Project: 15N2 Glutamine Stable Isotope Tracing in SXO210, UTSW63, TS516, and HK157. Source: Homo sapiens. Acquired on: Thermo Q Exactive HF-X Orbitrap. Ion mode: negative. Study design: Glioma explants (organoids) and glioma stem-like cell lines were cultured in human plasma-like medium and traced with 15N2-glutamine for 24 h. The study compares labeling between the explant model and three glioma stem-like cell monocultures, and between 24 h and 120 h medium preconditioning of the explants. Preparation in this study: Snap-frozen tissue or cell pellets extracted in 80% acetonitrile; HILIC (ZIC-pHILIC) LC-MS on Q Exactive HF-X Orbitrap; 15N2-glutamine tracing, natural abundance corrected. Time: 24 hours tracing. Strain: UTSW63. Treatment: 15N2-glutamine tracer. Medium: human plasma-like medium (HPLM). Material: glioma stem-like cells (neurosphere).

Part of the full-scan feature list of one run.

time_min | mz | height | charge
3.52 | 77.969 | 8.4e4 | -
3.52 | 117.928 | 3.4e4 | -
3.52 | 142.996 | 2.8e4 | -
3.52 | 752.560 | 2.7e4 | -
3.54 | 360.239 | 4.4e4 | -
3.54 | 177.983 | 4.3e4 | -
3.56 | 171.066 | 9.7e4 | -
3.56 | 174.964 | 5.3e4 | -
3.56 | 141.047 | 4.6e4 | -
3.56 | 164.984 | 4.3e4 | -
3.56 | 163.076 | 3.6e4 | -
3.58 | 293.175 | 1.6e5 | 1
3.58 | 124.991 | 7.4e4 | -
3.58 | 236.105 | 7.1e4 | -
3.58 | 254.906 | 5.4e4 | -
3.58 | 254.874 | 4.4e4 | -
3.58 | 172.915 | 3.6e4 | -
3.58 | 156.944 | 3.3e4 | -
3.58 | 234.921 | 3.2e4 | -
3.60 | 114.936 | 1.7e5 | -
3.60 | 140.985 | 5.4e4 | -
3.60 | 371.059 | 5.3e4 | -
3.60 | 192.903 | 4.5e4 | -
3.60 | 220.147 | 3.4e4 | -
3.60 | 261.134 | 3.3e4 | -
3.60 | 90.010 | 3.1e4 | -
3.60 | 221.082 | 3.0e4 | -
3.60 | 137.910 | 2.8e4 | -
3.60 | 377.037 | 2.8e4 | -
3.60 | 340.203 | 2.7e4 | -
3.62 | 327.181 | 6.9e4 | -
3.62 | 309.170 | 6.6e4 | -
3.62 | 136.943 | 4.3e4 | -
3.62 | 285.126 | 3.4e4 | -
3.64 | 194.010 | 9.6e4 | -
3.64 | 149.994 | 5.1e4 | -
3.64 | 241.885 | 4.1e4 | -
3.64 | 172.916 | 3.3e4 | -
3.64 | 137.918 | 3.3e4 | -
3.64 | 257.239 | 3.1e4 | -
